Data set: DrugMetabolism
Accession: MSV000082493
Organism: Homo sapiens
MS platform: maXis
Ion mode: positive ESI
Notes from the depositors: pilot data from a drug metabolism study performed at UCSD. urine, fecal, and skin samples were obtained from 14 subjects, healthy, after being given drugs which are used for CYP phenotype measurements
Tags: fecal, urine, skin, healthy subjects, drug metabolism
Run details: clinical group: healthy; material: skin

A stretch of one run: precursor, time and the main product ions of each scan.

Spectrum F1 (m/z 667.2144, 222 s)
325.2227; 0.04,
335.1793; 0.05,
335.2247; 0.04,
337.0432; 0.04,
337.1073; 0.27,
338.0988; 0.06,
338.2560; 0.04,
349.1808; 0.04,
351.2106; 0.04,
353.1006; 1.00,
354.1013; 0.16,
665.3073; 0.08,
665.3407; 0.09,
665.3880; 0.12

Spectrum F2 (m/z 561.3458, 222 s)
99.0399; 0.07,
133.1015; 0.11,
201.1267; 0.11,
203.1425; 0.10,
227.1241; 0.12,
247.0921; 0.08,
299.1569; 0.08,
337.1031; 0.11,
353.0938; 0.08,
441.2209; 0.08,
505.1657; 0.08,
559.2747; 0.11,
559.3190; 0.56,
561.3408; 1.00

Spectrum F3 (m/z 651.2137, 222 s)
145.1024; 0.03,
245.1563; 0.03,
337.1044; 1.00,
337.2035; 0.05,
338.1067; 0.23,
339.1149; 0.05,
365.1278; 0.03,
375.1210; 0.03,
445.6866; 0.03,
455.3174; 0.03,
542.6007; 0.03,
565.3169; 0.03,
648.8834; 0.03,
649.3558; 0.11

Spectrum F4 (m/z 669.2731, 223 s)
223.1319; 0.06,
287.1784; 0.06,
337.1040; 0.18,
338.1125; 0.11,
351.1843; 0.08,
353.0967; 0.20,
381.1861; 0.05,
490.2121; 0.06,
609.2479; 0.26,
610.2606; 0.12,
666.4509; 0.06,
667.3218; 0.13,
667.3513; 0.11,
669.2717; 1.00

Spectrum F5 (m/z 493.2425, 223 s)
141.0883; 0.06,
189.1312; 0.06,
223.1325; 0.08,
227.1019; 0.05,
227.1336; 0.05,
283.0307; 0.05,
295.1538; 0.06,
335.1885; 0.05,
435.9744; 0.05,
445.2893; 0.06,
477.2859; 0.07,
490.2896; 0.11,
491.2679; 0.17,
493.2440; 1.00

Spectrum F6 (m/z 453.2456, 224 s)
83.0783; 0.08,
198.0985; 0.09,
209.1133; 0.11,
234.0886; 0.08,
247.1051; 0.10,
333.1675; 0.10,
335.1877; 0.09,
382.2496; 0.08,
417.2571; 0.10,
433.2403; 0.09,
451.1596; 0.09,
451.2169; 0.10,
451.2635; 0.51,
453.2439; 1.00

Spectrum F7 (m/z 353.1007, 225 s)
177.1605; 0.03,
180.0515; 0.02,
244.0991; 0.03,
247.1248; 0.02,
258.2089; 0.03,
273.1783; 0.03,
289.2162; 0.02,
305.1248; 0.02,
315.2037; 0.02,
317.2506; 0.03,
333.2056; 0.05,
334.2198; 0.02,
351.2162; 0.15,
353.1000; 1.00

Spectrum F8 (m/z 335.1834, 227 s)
219.0506; 0.06,
235.1083; 0.06,
245.1119; 0.08,
267.1605; 0.06,
279.2334; 0.13,
290.1646; 0.06,
297.2430; 0.08,
313.1394; 0.06,
319.3985; 0.07,
325.0330; 0.06,
329.0957; 0.06,
333.1300; 0.08,
333.2055; 0.19,
335.1817; 1.00

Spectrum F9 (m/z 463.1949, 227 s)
133.0846; 0.01,
233.0752; 0.02,
347.1097; 0.06,
362.1292; 0.02,
420.1191; 0.01,
425.3086; 0.01,
442.7575; 0.01,
444.2766; 0.01,
460.2483; 0.02,
460.3230; 0.01,
461.2190; 0.04,
461.2609; 0.08,
461.2926; 0.08,
463.1938; 1.00

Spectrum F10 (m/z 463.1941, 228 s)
93.0635; 0.03,
175.9963; 0.02,
187.1462; 0.03,
245.1114; 0.03,
249.1048; 0.02,
271.2463; 0.02,
341.1601; 0.02,
347.1083; 0.06,
460.2723; 0.03,
460.3374; 0.02,
461.2103; 0.06,
461.2551; 0.10,
461.2888; 0.14,
463.1929; 1.00

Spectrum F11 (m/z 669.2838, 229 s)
124.0884; 0.27,
289.1883; 0.27,
307.1519; 0.30,
325.1286; 0.27,
353.1022; 0.32,
371.2239; 0.35,
411.2078; 0.30,
504.2025; 0.29,
549.2250; 0.45,
609.2567; 1.00,
665.4410; 0.31,
667.2661; 0.58,
667.3261; 0.66,
667.4153; 0.36

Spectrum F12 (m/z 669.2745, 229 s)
313.1838; 0.10,
351.2156; 0.07,
353.2303; 0.10,
355.2417; 0.06,
369.1661; 0.07,
372.2160; 0.09,
373.2033; 0.06,
549.2423; 0.19,
607.3118; 0.06,
609.2551; 0.17,
667.2714; 0.08,
667.3130; 0.07,
667.3683; 0.12,
669.2731; 1.00

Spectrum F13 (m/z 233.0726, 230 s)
105.0280; 0.76,
154.9476; 0.58,
169.0714; 0.73,
184.0903; 0.67,
191.1440; 0.55,
192.0781; 0.94,
206.1004; 0.70,
223.0612; 0.52,
223.1720; 1.00

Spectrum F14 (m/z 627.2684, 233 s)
227.0627; 0.10,
227.1377; 0.07,
263.0888; 0.10,
309.1729; 0.09,
331.1964; 0.06,
337.1003; 0.10,
338.0986; 0.08,
439.1634; 0.11,
457.1793; 0.07,
624.0287; 0.80,
624.3473; 0.16,
625.0348; 0.17,
625.3186; 0.22,
627.2720; 1.00

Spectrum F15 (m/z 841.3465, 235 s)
169.0940; 0.02,
279.1733; 0.05,
436.0461; 0.02,
482.2113; 0.02,
601.2719; 0.05,
661.2724; 0.02,
664.9800; 0.03,
721.2996; 0.06,
722.3073; 0.03,
738.0170; 0.03,
781.3236; 0.22,
782.3280; 0.06,
837.5203; 0.04,
841.3455; 1.00

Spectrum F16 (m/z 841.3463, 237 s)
173.0920; 0.02,
279.1709; 0.02,
339.1971; 0.02,
379.1141; 0.02,
399.2198; 0.04,
601.2543; 0.04,
661.2902; 0.06,
721.3061; 0.05,
722.3124; 0.02,
781.2281; 0.02,
781.3253; 0.21,
782.3295; 0.07,
839.4106; 0.02,
841.3455; 1.00

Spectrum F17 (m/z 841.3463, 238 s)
273.0984; 0.02,
279.1872; 0.02,
337.1034; 0.03,
339.1943; 0.04,
481.2192; 0.02,
601.2564; 0.02,
661.2730; 0.03,
721.2972; 0.09,
781.3254; 0.19,
782.3327; 0.05,
783.3195; 0.05,
838.4748; 0.03,
839.3378; 0.05,
841.3482; 1.00

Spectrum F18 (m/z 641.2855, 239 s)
155.1031; 0.04,
227.1252; 0.10,
228.1292; 0.04,
263.0789; 0.04,
338.1069; 0.05,
439.2396; 0.05,
453.1803; 0.14,
454.1826; 0.05,
471.1860; 0.13,
472.1899; 0.06,
638.3365; 0.08,
639.3312; 0.10,
639.3763; 0.05,
641.2844; 1.00

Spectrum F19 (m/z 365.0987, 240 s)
149.0587; 0.48,
180.9890; 1.00,
187.1309; 0.33,
195.0592; 0.37,
197.1278; 0.35,
211.0899; 0.41,
225.1397; 0.43,
243.0985; 0.58,
255.0562; 0.47,
279.1089; 0.36,
311.1397; 0.41,
331.1228; 0.40,
363.1875; 0.63,
363.2506; 0.35

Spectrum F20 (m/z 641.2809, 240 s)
153.0888; 0.14,
227.1292; 0.34,
243.1504; 0.13,
301.0952; 0.14,
324.1307; 0.13,
337.1004; 0.25,
453.1821; 0.20,
454.1884; 0.19,
459.2557; 0.15,
471.2003; 0.13,
638.3472; 0.25,
639.3438; 0.16,
639.3953; 0.28,
641.2870; 1.00

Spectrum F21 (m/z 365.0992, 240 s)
85.0192; 0.11,
109.0947; 0.09,
153.0000; 0.08,
180.9875; 0.31,
206.1489; 0.09,
231.1565; 0.10,
243.0956; 0.28,
247.1295; 0.09,
255.0518; 0.12,
283.0975; 0.14,
325.0909; 0.10,
341.1022; 0.09,
346.1856; 0.09,
365.1011; 1.00

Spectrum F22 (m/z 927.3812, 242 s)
221.1315; 0.02,
426.2349; 0.02,
437.1881; 0.06,
440.2595; 0.02,
507.2344; 0.03,
611.3259; 0.02,
627.2553; 0.02,
726.3187; 0.02,
747.3249; 0.04,
807.3438; 0.05,
867.3658; 0.12,
868.3591; 0.07,
869.3738; 0.03,
927.3828; 1.00

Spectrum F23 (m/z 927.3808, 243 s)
221.1301; 0.03,
305.1962; 0.02,
323.1970; 0.02,
337.1058; 0.02,
437.1882; 0.03,
477.2945; 0.02,
613.2789; 0.03,
627.2827; 0.03,
747.3160; 0.04,
748.3237; 0.04,
807.3378; 0.03,
867.3668; 0.13,
868.3597; 0.06,
927.3842; 1.00

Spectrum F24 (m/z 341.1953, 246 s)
109.0997; 0.05,
154.9688; 0.05,
163.0721; 0.40,
179.1012; 0.05,
209.0074; 0.05,
249.2055; 0.05,
263.0830; 0.06,
269.1328; 0.05,
324.2288; 0.06,
325.1962; 0.05,
338.0974; 0.07,
339.1082; 0.17,
339.2486; 0.34,
341.1980; 1.00

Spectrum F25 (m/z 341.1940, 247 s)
80.9457; 0.06,
105.0282; 0.12,
163.0731; 0.36,
215.1243; 0.10,
223.1325; 0.07,
227.1321; 0.06,
263.0705; 0.06,
279.2206; 0.07,
323.2202; 0.08,
325.2051; 0.12,
339.1143; 0.14,
339.1837; 0.08,
339.2507; 0.14,
341.1947; 1.00

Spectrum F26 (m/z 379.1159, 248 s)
110.0668; 0.09,
113.9596; 0.13,
115.9463; 0.07,
129.9893; 0.10,
137.0933; 0.07,
163.0789; 0.08,
172.0680; 0.07,
193.1594; 0.10,
209.1110; 0.12,
249.1054; 0.13,
325.6567; 0.10,
377.1882; 0.10,
377.2275; 0.55,
379.1154; 1.00

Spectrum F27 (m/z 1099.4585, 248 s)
225.1397; 0.03,
291.1506; 0.03,
417.2468; 0.03,
519.2205; 0.03,
560.2652; 0.03,
595.2739; 0.04,
603.7610; 0.03,
677.5362; 0.04,
979.4133; 0.09,
1039.4330; 0.17,
1040.4358; 0.09,
1093.5159; 0.03,
1096.4717; 0.03,
1099.4568; 1.00

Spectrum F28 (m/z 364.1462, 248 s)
99.0757; 0.24,
101.0920; 0.24,
115.9605; 0.34,
126.0698; 0.24,
173.1180; 0.31,
179.1062; 0.29,
203.1242; 0.24,
211.0946; 0.24,
217.1456; 0.24,
243.1045; 0.38,
246.1490; 0.23,
323.1198; 0.67,
341.1303; 1.00,
359.1414; 0.24

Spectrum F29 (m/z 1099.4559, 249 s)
209.1376; 0.02,
339.1117; 0.03,
396.1210; 0.02,
433.3240; 0.01,
510.1064; 0.02,
521.3067; 0.02,
540.3046; 0.02,
790.6063; 0.02,
880.0637; 0.02,
887.7369; 0.02,
979.4153; 0.02,
1039.4421; 0.05,
1040.4185; 0.04,
1099.4542; 1.00

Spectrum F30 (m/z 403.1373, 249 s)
105.0283; 0.06,
134.0716; 0.05,
149.0557; 1.00,
150.0591; 0.14,
163.0726; 0.16,
199.1265; 0.05,
211.9266; 0.05,
225.1469; 0.05,
229.9386; 0.06,
238.9899; 0.06,
246.1093; 0.05,
259.0848; 0.05,
281.0299; 0.05,
401.2111; 0.10

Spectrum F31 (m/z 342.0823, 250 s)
105.0294; 0.92,
106.0328; 0.08,
149.0566; 1.00,
150.0618; 0.11,
163.0724; 0.09,
212.9826; 0.06,
238.9972; 0.18,
265.0121; 0.15,
267.0150; 0.05,
281.0305; 0.07,
283.0260; 0.85,
284.0268; 0.12,
285.0247; 0.12,
342.0818; 0.15

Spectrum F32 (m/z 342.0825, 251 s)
105.0294; 0.85,
106.0330; 0.07,
149.0569; 1.00,
150.0591; 0.13,
182.9720; 0.08,
212.9828; 0.07,
239.0004; 0.21,
265.0161; 0.15,
281.0280; 0.07,
283.0255; 0.87,
284.0267; 0.11,
285.0276; 0.13,
340.1144; 0.07,
342.0828; 0.19

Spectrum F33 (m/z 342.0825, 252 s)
105.0292; 1.00,
106.0331; 0.08,
149.0561; 0.98,
150.0616; 0.08,
163.0734; 0.09,
238.9989; 0.12,
265.0145; 0.11,
267.0154; 0.09,
281.0272; 0.08,
283.0247; 0.67,
284.0288; 0.14,
285.0246; 0.18,
340.1143; 0.09,
342.0838; 0.14

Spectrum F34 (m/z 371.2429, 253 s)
109.0960; 0.11,
127.1042; 0.20,
142.1153; 0.12,
189.1078; 0.15,
285.0680; 0.11,
285.2849; 0.15,
301.0874; 0.11,
312.1196; 0.11,
314.2431; 0.10,
324.3466; 0.15,
336.2583; 0.11,
348.9958; 0.17,
369.2592; 0.13,
371.2444; 1.00

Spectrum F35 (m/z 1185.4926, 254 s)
443.2587; 0.01,
503.2752; 0.02,
603.2374; 0.02,
705.3328; 0.01,
874.3765; 0.01,
885.3831; 0.02,
945.4210; 0.03,
1005.4492; 0.02,
1006.4270; 0.03,
1065.4414; 0.03,
1125.4735; 0.07,
1126.4760; 0.05,
1181.5310; 0.02,
1185.4968; 1.00

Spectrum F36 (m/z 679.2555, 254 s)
337.1056; 0.44,
337.2358; 0.06,
338.1072; 0.07,
339.2474; 0.08,
361.2339; 0.12,
365.1365; 1.00,
365.2308; 0.05,
366.1387; 0.31,
367.1459; 0.06,
367.2465; 0.06,
518.2676; 0.03,
677.3156; 0.03,
677.4000; 0.08,
677.4415; 0.05

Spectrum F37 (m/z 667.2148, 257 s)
233.0724; 0.03,
334.1646; 0.03,
335.2161; 0.06,
336.2234; 0.03,
337.1055; 1.00,
337.2349; 0.04,
338.1069; 0.29,
339.2521; 0.04,
351.2025; 0.05,
353.0974; 0.15,
471.2518; 0.03,
664.3716; 0.03,
665.3431; 0.04,
665.4332; 0.05

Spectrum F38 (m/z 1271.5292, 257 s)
185.1321; 0.01,
215.1256; 0.03,
237.1117; 0.02,
731.3332; 0.02,
1027.4943; 0.02,
1031.4302; 0.03,
1091.4777; 0.04,
1151.4849; 0.04,
1152.4969; 0.02,
1153.4926; 0.02,
1211.5177; 0.06,
1212.5265; 0.03,
1231.1700; 0.02,
1271.5298; 1.00

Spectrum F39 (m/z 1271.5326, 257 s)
469.2790; 0.02,
584.1199; 0.02,
735.4155; 0.01,
951.4375; 0.02,
1074.7301; 0.01,
1091.4576; 0.02,
1151.4802; 0.04,
1151.5682; 0.02,
1211.4930; 0.06,
1212.5088; 0.05,
1213.5024; 0.02,
1234.1362; 0.02,
1268.7351; 0.02,
1271.5314; 1.00

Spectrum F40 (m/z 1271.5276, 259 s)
225.1287; 0.03,
529.3021; 0.02,
558.3553; 0.03,
780.2817; 0.02,
1031.4471; 0.03,
1079.5864; 0.02,
1092.4570; 0.02,
1151.5027; 0.03,
1153.5123; 0.02,
1211.5090; 0.09,
1212.5239; 0.05,
1213.5103; 0.04,
1269.6593; 0.02,
1271.5299; 1.00

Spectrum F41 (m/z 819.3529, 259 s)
421.1749; 0.11,
459.2321; 0.12,
470.2859; 0.11,
477.2828; 0.13,
595.7477; 0.12,
639.2953; 0.10,
652.7520; 0.11,
740.1762; 0.11,
759.3296; 0.34,
782.3127; 0.10,
815.4603; 0.18,
817.4280; 0.18,
817.5530; 0.13,
819.3539; 1.00

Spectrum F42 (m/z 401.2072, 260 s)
111.0810; 0.04,
113.0854; 0.05,
115.9573; 0.05,
226.0910; 0.05,
275.0127; 0.05,
294.1223; 0.05,
316.9821; 0.04,
327.1693; 0.05,
345.1422; 0.19,
384.2995; 0.05,
392.1945; 0.05,
399.2594; 0.06,
399.3073; 0.08,
401.2054; 1.00

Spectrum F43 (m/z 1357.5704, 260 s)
351.2118; 0.02,
363.2295; 0.02,
1012.4024; 0.02,
1178.5195; 0.02,
1237.5155; 0.02,
1238.5107; 0.02,
1238.5801; 0.02,
1239.5511; 0.02,
1240.5513; 0.04,
1297.5450; 0.08,
1298.5414; 0.05,
1299.5314; 0.03,
1299.6299; 0.02,
1357.5629; 1.00

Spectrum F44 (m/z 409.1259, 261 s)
109.0607; 0.05,
119.0760; 0.05,
151.0715; 0.05,
210.1919; 0.05,
256.0434; 0.06,
277.2133; 0.05,
293.2116; 0.06,
347.2085; 0.05,
351.1679; 0.05,
373.0391; 0.05,
407.0922; 0.05,
407.1484; 0.07,
407.2415; 0.06,
409.1260; 1.00

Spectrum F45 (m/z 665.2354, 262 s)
305.6796; 0.03,
326.6777; 0.03,
335.1210; 0.04,
337.1044; 0.84,
338.1050; 0.14,
351.1210; 1.00,
352.1256; 0.12,
353.1283; 0.04,
475.7625; 0.02,
661.4223; 0.03,
662.4014; 0.05,
663.2652; 0.04,
663.3617; 0.04,
663.4153; 0.07

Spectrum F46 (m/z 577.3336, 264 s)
193.1182; 0.13,
261.1089; 0.21,
275.1272; 0.38,
337.1079; 0.61,
338.1062; 0.16,
361.2017; 0.15,
365.1340; 0.37,
377.1911; 0.17,
461.2565; 0.14,
515.3472; 0.17,
574.3373; 0.17,
575.3103; 0.47,
575.3685; 0.33,
577.3356; 1.00

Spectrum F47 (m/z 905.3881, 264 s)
252.0967; 0.09,
293.1689; 0.10,
317.1306; 0.10,
337.1560; 0.11,
427.2071; 0.10,
509.1679; 0.10,
571.3441; 0.14,
577.3531; 0.17,
610.2556; 0.11,
711.3818; 0.14,
732.7151; 0.12,
856.0084; 0.10,
903.5559; 0.17,
905.3867; 1.00

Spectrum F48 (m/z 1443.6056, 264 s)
535.1788; 0.02,
991.9031; 0.02,
1159.3420; 0.03,
1323.5638; 0.04,
1324.5750; 0.03,
1343.2911; 0.03,
1383.5262; 0.03,
1383.5945; 0.03,
1384.5892; 0.05,
1385.6130; 0.03,
1386.5420; 0.03,
1428.0670; 0.03,
1439.6433; 0.03,
1443.6045; 1.00

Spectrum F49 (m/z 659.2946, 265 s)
125.0932; 0.05,
244.2069; 0.05,
297.1845; 0.04,
308.1784; 0.05,
337.1052; 0.36,
338.1213; 0.05,
345.1794; 1.00,
346.1805; 0.21,
349.1409; 0.05,
362.1367; 0.05,
365.1321; 0.06,
640.4399; 0.06,
657.3392; 0.07,
657.3949; 0.07

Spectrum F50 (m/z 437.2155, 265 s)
109.0645; 0.07,
120.9692; 0.09,
167.1035; 0.10,
172.9774; 0.07,
242.1532; 0.07,
369.1924; 0.12,
382.2578; 0.08,
388.1821; 0.08,
408.9861; 0.12,
416.7105; 0.07,
423.2933; 0.10,
435.2002; 0.11,
435.2686; 0.21,
437.2155; 1.00

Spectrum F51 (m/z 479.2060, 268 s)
99.0389; 0.04,
203.1229; 0.03,
267.1316; 0.03,
287.2110; 0.03,
327.1802; 0.03,
335.1460; 0.03,
336.6804; 0.03,
342.1914; 0.03,
350.1795; 0.03,
440.3557; 0.03,
461.2888; 0.05,
476.2931; 0.04,
477.2796; 0.13,
479.2032; 1.00

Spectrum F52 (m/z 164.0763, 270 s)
105.0058; 0.06,
105.0303; 1.00,
106.0285; 0.04,
139.0852; 0.04,
145.1159; 0.04

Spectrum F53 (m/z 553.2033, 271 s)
89.0547; 0.07,
125.0904; 0.03,
133.0824; 0.05,
149.0580; 0.23,
150.0602; 0.03,
163.0709; 0.05,
193.0845; 0.09,
493.2375; 0.03,
550.3050; 0.04,
550.3435; 0.03,
550.6236; 0.03,
551.3154; 0.05,
551.5673; 0.10,
553.2031; 1.00

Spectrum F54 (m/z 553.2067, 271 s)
99.0378; 0.02,
149.0579; 0.05,
188.1018; 0.02,
333.0925; 0.08,
334.0992; 0.02,
365.1387; 0.02,
493.2357; 0.01,
550.0223; 0.02,
550.3298; 0.03,
550.6302; 0.02,
551.3179; 0.15,
551.5696; 0.05,
551.6517; 0.06,
553.2033; 1.00

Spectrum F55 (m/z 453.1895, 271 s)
89.0575; 0.04,
133.0854; 0.05,
166.0887; 0.06,
241.1340; 0.04,
317.2004; 0.12,
336.1588; 0.05,
353.1680; 0.04,
363.1987; 0.06,
372.1736; 0.04,
419.5132; 0.04,
435.2966; 0.10,
451.2671; 0.08,
451.2984; 0.10,
453.1904; 1.00

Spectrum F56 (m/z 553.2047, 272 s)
106.0467; 0.02,
159.0788; 0.02,
255.2293; 0.02,
293.2112; 0.02,
333.0985; 0.04,
388.3049; 0.04,
431.1720; 0.03,
432.1744; 0.02,
550.6328; 0.04,
551.3182; 0.23,
551.4287; 0.02,
551.5720; 0.04,
551.6576; 0.05,
553.2043; 1.00

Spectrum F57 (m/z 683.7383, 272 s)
133.0833; 0.06,
166.0875; 0.05,
337.1075; 0.18,
338.1089; 0.17,
339.1083; 0.06,
365.1362; 0.30,
366.1402; 0.34,
367.1399; 0.06,
680.3491; 0.06,
680.4630; 0.20,
681.3864; 0.09,
681.7339; 0.15,
682.0568; 0.08,
683.7347; 1.00

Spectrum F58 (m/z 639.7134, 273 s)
89.0553; 0.04,
133.0834; 0.09,
144.0736; 0.04,
177.1119; 0.07,
188.1055; 0.04,
210.1150; 0.03,
221.1375; 0.04,
365.1381; 0.04,
451.2292; 0.03,
636.4395; 0.06,
637.3705; 0.09,
637.7017; 0.15,
638.0485; 0.10,
639.7094; 1.00

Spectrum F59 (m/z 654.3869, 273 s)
89.0561; 0.04,
133.0832; 0.05,
166.0876; 0.05,
177.1073; 0.04,
188.1006; 0.06,
335.1659; 0.05,
337.1614; 0.03,
353.1801; 0.06,
647.0543; 0.05,
651.3960; 0.04,
652.0458; 0.17,
652.3887; 0.23,
652.7203; 0.10,
654.3867; 1.00

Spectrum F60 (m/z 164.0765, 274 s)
105.0290; 1.00,
106.0321; 0.10,
164.0760; 0.35

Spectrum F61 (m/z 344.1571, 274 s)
105.0292; 0.13,
163.0730; 1.00,
164.0762; 0.11

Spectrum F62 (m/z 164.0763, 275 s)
105.0293; 1.00,
106.0324; 0.11,
164.0758; 0.32

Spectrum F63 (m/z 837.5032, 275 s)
131.0658; 0.01,
133.0834; 0.03,
166.0889; 0.01,
177.1095; 0.03,
199.1259; 0.01,
221.1398; 0.01,
265.1646; 0.01,
291.2307; 0.02,
451.2295; 0.01,
804.4959; 0.02,
834.4941; 0.05,
835.0175; 0.07,
835.5201; 0.08,
837.5004; 1.00

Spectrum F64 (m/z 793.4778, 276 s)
89.0553; 0.03,
133.0826; 0.06,
175.0923; 0.01,
177.1093; 0.04,
221.1375; 0.02,
243.1535; 0.01,
247.2065; 0.02,
291.2317; 0.02,
750.4180; 0.02,
782.4832; 0.01,
790.4615; 0.04,
790.9886; 0.09,
791.4902; 0.08,
793.4727; 1.00

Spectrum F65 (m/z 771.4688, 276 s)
87.0396; 0.02,
89.0535; 0.03,
133.0823; 0.05,
177.1099; 0.06,
199.1238; 0.02,
221.1361; 0.03,
243.1489; 0.02,
247.2044; 0.02,
265.1620; 0.02,
291.2321; 0.04,
768.4504; 0.06,
768.9745; 0.11,
769.4811; 0.07,
771.4599; 1.00

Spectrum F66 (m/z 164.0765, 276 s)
91.0497; 0.02,
105.0294; 1.00,
106.0326; 0.11,
164.0760; 0.28

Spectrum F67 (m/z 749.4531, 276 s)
89.0540; 0.04,
133.0827; 0.07,
155.0968; 0.01,
177.1118; 0.03,
199.1241; 0.02,
221.1360; 0.04,
243.1513; 0.03,
247.2051; 0.02,
265.1642; 0.02,
291.2310; 0.03,
746.4402; 0.04,
746.9647; 0.12,
747.4683; 0.08,
749.4472; 1.00

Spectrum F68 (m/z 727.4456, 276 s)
89.0546; 0.58,
124.0769; 0.17,
133.0824; 0.82,
175.0953; 0.18,
177.1105; 0.64,
199.1254; 0.25,
221.1364; 0.49,
243.1494; 0.22,
247.2056; 0.27,
265.1637; 0.28,
291.2325; 0.44,
724.4249; 0.42,
724.9496; 1.00,
725.4575; 0.72

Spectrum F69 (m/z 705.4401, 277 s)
365.1361; 1.00,
366.1394; 0.20

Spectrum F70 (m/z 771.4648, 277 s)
89.0549; 0.04,
133.0839; 0.06,
165.0885; 0.02,
177.1105; 0.04,
221.1383; 0.01,
243.1531; 0.01,
247.2035; 0.02,
265.1646; 0.02,
291.2314; 0.02,
738.9581; 0.01,
768.4536; 0.04,
768.9794; 0.08,
769.4843; 0.10,
771.4620; 1.00

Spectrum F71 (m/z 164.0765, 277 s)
105.0295; 1.00,
106.0340; 0.10,
164.0768; 0.40

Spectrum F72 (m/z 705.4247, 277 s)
89.0548; 0.03,
133.0827; 0.04,
177.1114; 0.05,
221.1380; 0.03,
291.2313; 0.02,
365.1360; 0.92,
366.1402; 0.19,
702.4116; 0.03,
702.9432; 0.09,
703.4438; 0.07,
705.4221; 1.00

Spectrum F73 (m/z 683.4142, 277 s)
89.0554; 0.03,
133.0824; 0.05,
177.1110; 0.05,
199.1247; 0.01,
221.1371; 0.03,
243.1504; 0.02,
265.1635; 0.01,
291.2299; 0.02,
365.1368; 0.02,
366.1404; 0.02,
680.3954; 0.03,
680.9275; 0.07,
681.4296; 0.03,
683.4084; 1.00

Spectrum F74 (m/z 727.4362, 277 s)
89.0556; 0.02,
133.0828; 0.05,
144.0736; 0.01,
155.0978; 0.01,
177.1095; 0.03,
221.1371; 0.01,
243.1523; 0.02,
247.2012; 0.02,
265.1664; 0.01,
291.2274; 0.02,
724.4235; 0.02,
724.9549; 0.08,
725.4576; 0.07,
727.4353; 1.00

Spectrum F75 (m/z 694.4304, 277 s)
89.0546; 0.37,
133.0831; 1.00,
166.0886; 0.35,
177.1096; 0.48,
188.1019; 0.42,
221.1389; 0.28,
247.2047; 0.32,
254.1412; 0.39,
291.2327; 0.40,
407.2052; 0.29,
691.3991; 0.92,
691.4606; 0.32,
691.9011; 0.36,
692.3969; 0.30

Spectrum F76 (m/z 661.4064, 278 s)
89.0544; 0.61,
133.0826; 1.00,
155.0963; 0.33,
177.1101; 0.79,
199.1248; 0.29,
221.1370; 0.60,
243.1508; 0.30,
247.2055; 0.25,
265.1647; 0.30,
291.2310; 0.40,
365.1366; 0.62,
658.3859; 0.45,
658.9150; 0.98,
659.4175; 0.83

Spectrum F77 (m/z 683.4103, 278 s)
89.0546; 0.02,
133.0829; 0.05,
155.0971; 0.01,
177.1099; 0.03,
221.1364; 0.02,
247.2047; 0.02,
265.1652; 0.01,
291.2296; 0.03,
365.1318; 0.01,
366.1414; 0.01,
680.3969; 0.02,
680.9296; 0.06,
681.4319; 0.06,
683.4078; 1.00

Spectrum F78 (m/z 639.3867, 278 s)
87.0385; 0.01,
89.0553; 0.03,
133.0830; 0.04,
155.0978; 0.02,
177.1103; 0.04,
199.1226; 0.01,
221.1379; 0.01,
247.2040; 0.02,
291.2301; 0.02,
628.3910; 0.01,
636.3768; 0.02,
636.9001; 0.04,
637.4025; 0.03,
639.3823; 1.00

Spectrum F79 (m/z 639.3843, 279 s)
87.0392; 0.02,
89.0545; 0.02,
124.0777; 0.01,
133.0828; 0.04,
144.0750; 0.01,
177.1096; 0.03,
199.1234; 0.02,
221.1367; 0.02,
247.2037; 0.02,
291.2297; 0.01,
636.3742; 0.04,
636.9021; 0.04,
637.4025; 0.05,
639.3820; 1.00

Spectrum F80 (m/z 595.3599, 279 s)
89.0546; 0.03,
121.0614; 0.01,
124.0764; 0.01,
133.0818; 0.04,
155.0952; 0.01,
165.0883; 0.01,
177.1101; 0.04,
221.1374; 0.03,
243.1493; 0.01,
291.2319; 0.03,
592.3497; 0.03,
592.8702; 0.04,
593.3785; 0.03,
595.3563; 1.00

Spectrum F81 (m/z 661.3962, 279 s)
89.0539; 0.03,
133.0817; 0.05,
177.1088; 0.04,
199.1217; 0.02,
209.1133; 0.01,
221.1394; 0.02,
243.1525; 0.02,
291.2346; 0.02,
365.1377; 0.02,
658.3838; 0.02,
658.9141; 0.05,
659.0527; 0.01,
659.4208; 0.04,
661.3958; 1.00

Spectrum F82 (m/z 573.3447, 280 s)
89.0544; 0.03,
121.0609; 0.01,
133.0830; 0.04,
155.0952; 0.01,
165.0892; 0.01,
177.1114; 0.03,
199.1246; 0.01,
221.1369; 0.02,
570.3416; 0.02,
570.6682; 0.02,
570.8433; 0.02,
570.8602; 0.02,
571.3376; 0.02,
573.3431; 1.00

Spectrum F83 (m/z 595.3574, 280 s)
89.0542; 0.02,
133.0818; 0.05,
177.1137; 0.05,
199.1271; 0.02,
221.1371; 0.03,
254.1409; 0.01,
291.2281; 0.02,
584.3654; 0.01,
592.3496; 0.03,
592.4161; 0.01,
592.8496; 0.02,
593.3561; 0.02,
593.3846; 0.03,
595.3559; 1.00

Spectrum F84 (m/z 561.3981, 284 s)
133.0814; 0.01,
561.3972; 1.00

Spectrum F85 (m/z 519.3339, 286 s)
133.0826; 0.03,
517.3712; 1.00,
519.3325; 0.47

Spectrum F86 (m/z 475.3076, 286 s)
89.0553; 0.02,
133.0813; 0.02,
473.3452; 1.00,
475.3063; 0.53

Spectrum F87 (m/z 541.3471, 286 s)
85.0963; 0.02,
89.0548; 0.05,
133.0821; 0.07,
155.0961; 0.01,
177.1107; 0.05,
221.1388; 0.02,
265.1654; 0.01,
371.2245; 0.02,
530.3542; 0.02,
538.3374; 0.02,
538.8348; 0.02,
539.3733; 0.02,
539.4156; 0.03,
541.3463; 1.00

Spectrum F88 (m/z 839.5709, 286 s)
835.6177; 0.01,
836.6144; 0.01,
837.5565; 0.01,
839.5694; 1.00

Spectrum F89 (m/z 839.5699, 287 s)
835.6212; 0.02,
836.6317; 0.01,
839.5692; 1.00

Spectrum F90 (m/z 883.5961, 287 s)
879.6363; 0.01,
880.6492; 0.01,
883.5953; 1.00

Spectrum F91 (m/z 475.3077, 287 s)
133.0818; 0.03,
177.1099; 0.02,
473.3451; 1.00,
475.3067; 0.71
